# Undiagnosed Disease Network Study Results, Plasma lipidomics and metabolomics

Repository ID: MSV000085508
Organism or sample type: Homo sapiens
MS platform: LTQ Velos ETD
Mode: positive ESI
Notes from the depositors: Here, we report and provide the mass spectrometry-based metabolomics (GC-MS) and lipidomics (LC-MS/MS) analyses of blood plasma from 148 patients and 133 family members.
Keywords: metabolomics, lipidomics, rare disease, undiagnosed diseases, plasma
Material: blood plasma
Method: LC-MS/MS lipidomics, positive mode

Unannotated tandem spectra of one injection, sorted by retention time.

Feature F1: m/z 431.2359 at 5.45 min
<mass_to_charge>245.0944 263.0475 319.1104 375.1730</mass_to_charge>
<rel>0.02 0.14 0.68 1.00</rel>

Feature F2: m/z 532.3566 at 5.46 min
<mass_to_charge>319.1103 375.1729 431.2359 487.2983 532.3574</mass_to_charge>
<rel>0.04 1.00 0.86 0.31 0.06</rel>

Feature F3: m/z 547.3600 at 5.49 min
<mass_to_charge>281.3087 315.3271 317.1682 339.2440 347.2799 349.1598 361.3080 375.2991 389.1812 401.1083 403.3105 417.2164 418.2618 433.4279 443.1376 447.4234 449.1751 457.3997 458.6714 459.3717 461.6832 470.3300 485.4261 487.2162 488.3970 489.4531 500.4373 503.4652 511.4090 512.3406 515.4159 528.5989 529.4299 530.3692 536.6866 538.6007</mass_to_charge>
<rel>0.08 0.05 0.05 0.04 0.04 0.04 0.05 0.07 0.04 0.08 0.05 0.26 0.04 0.04 0.04 0.05 0.11 0.04 0.04 0.08 0.04 0.04 0.05 0.29 0.15 0.04 0.06 0.12 0.07 0.13 0.04 0.25 1.00 0.85 0.04 0.07</rel>

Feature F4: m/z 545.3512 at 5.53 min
<mass_to_charge>239.0728 241.2818 245.1731 255.1447 269.2630 272.2397 273.2527 274.2715 361.1875 363.3739 392.8376 415.3111 446.3514 457.3291 481.2116 485.4052 486.8948 499.4465 507.4346 510.3026 515.3817 527.3768 528.2346</mass_to_charge>
<rel>0.03 0.03 0.02 0.03 0.05 1.00 0.92 0.26 0.02 0.02 0.02 0.05 0.03 0.03 0.04 0.11 0.03 0.07 0.03 0.07 0.03 0.25 0.15</rel>

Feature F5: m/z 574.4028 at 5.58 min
<mass_to_charge>139.1747 177.1371 211.0865 239.0193 283.0985 295.0469 297.0812 313.2427 325.2113 328.1960 337.0960 381.2657 383.1095 401.2721 443.2215 444.2267 445.1944 479.1207 493.2307 497.3218 498.4237 499.3342 511.3154 514.3111 521.3388 523.4277 528.3654 529.3076 530.9775 538.6150 539.2559 540.1229 555.3452 556.4558 557.3112 565.3143</mass_to_charge>
<rel>0.05 0.03 0.05 0.04 0.04 0.04 0.05 0.05 0.05 0.05 0.03 0.04 0.04 0.05 0.05 0.07 0.04 0.07 0.04 0.05 0.04 0.05 0.06 0.12 0.04 0.05 0.04 0.09 0.05 0.05 0.36 0.04 0.13 0.44 1.00 0.12</rel>

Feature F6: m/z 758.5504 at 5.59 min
<mass_to_charge>272.2708</mass_to_charge>
<rel>1.00</rel>

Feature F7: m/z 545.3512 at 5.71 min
<mass_to_charge>199.2031 207.1883 253.2575 262.9876 271.1974 273.3229 285.0955 298.3498 313.1700 326.1948 338.3987 339.2990 355.4181 391.2806 399.2267 401.1186 405.4561 415.2584 431.3899 433.4629 437.2643 441.4439 443.3275 451.7167 471.3846 481.3050 485.2206 487.2935 494.3550 498.3279 501.3375 509.2936 510.3823 527.0948 527.7707 528.4572</mass_to_charge>
<rel>0.48 0.22 0.20 0.24 0.17 0.59 0.20 0.17 0.22 0.23 0.38 0.18 0.49 0.19 0.22 0.17 0.19 0.24 0.33 0.22 0.25 0.32 0.25 0.19 0.33 0.29 0.21 0.65 0.36 0.35 0.21 0.29 0.65 0.81 0.33 1.00</rel>

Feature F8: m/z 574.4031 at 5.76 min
<mass_to_charge>165.1630 179.1263 239.0604 251.1750 255.2552 265.1443 275.0861 277.2369 283.2128 309.2232 319.2245 321.2639 355.2195 383.2016 415.2790 416.3473 443.3200 444.4136 445.4153 451.3182 461.0499 462.2917 479.4393 487.1073 488.2082 497.3298 499.1923 511.4392 514.2952 521.4287 525.1182 529.5601 539.1783 555.4787 556.4904 557.4045</mass_to_charge>
<rel>0.03 0.02 0.03 0.03 0.05 0.03 0.03 0.10 0.02 0.03 0.03 0.04 0.03 0.02 0.03 0.03 0.03 0.04 0.03 0.03 0.04 0.03 0.03 0.05 0.03 0.05 0.03 0.05 0.04 0.04 0.03 0.04 0.34 0.16 1.00 0.77</rel>

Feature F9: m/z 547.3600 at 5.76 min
<mass_to_charge>255.1293 269.3155 313.3663 321.3055 333.2795 341.1541 345.2196 417.2544 418.3086 431.2789 447.1462 455.1839 459.2735 470.4935 475.3321 485.4042 487.3920 488.3678 489.3652 501.4469 503.3620 511.4223 512.3171 515.3004 529.3314 530.3680 538.2896 538.9615</mass_to_charge>
<rel>0.02 0.02 0.02 0.03 0.03 0.03 0.02 0.14 0.03 0.05 0.02 0.02 0.05 0.02 0.02 0.02 0.10 0.06 0.02 0.04 0.04 0.28 0.18 0.03 0.81 1.00 0.13 0.07</rel>

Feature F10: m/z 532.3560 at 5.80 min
<mass_to_charge>319.1099 375.1729 431.2359 487.2984 532.3563</mass_to_charge>
<rel>0.04 1.00 0.86 0.32 0.06</rel>

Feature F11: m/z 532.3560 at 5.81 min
<mass_to_charge>431.2001 487.2606 487.9444 515.2997</mass_to_charge>
<rel>0.23 1.00 0.03 0.02</rel>

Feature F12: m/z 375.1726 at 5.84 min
<mass_to_charge>263.0476 319.1104 375.1732</mass_to_charge>
<rel>0.47 1.00 0.62</rel>
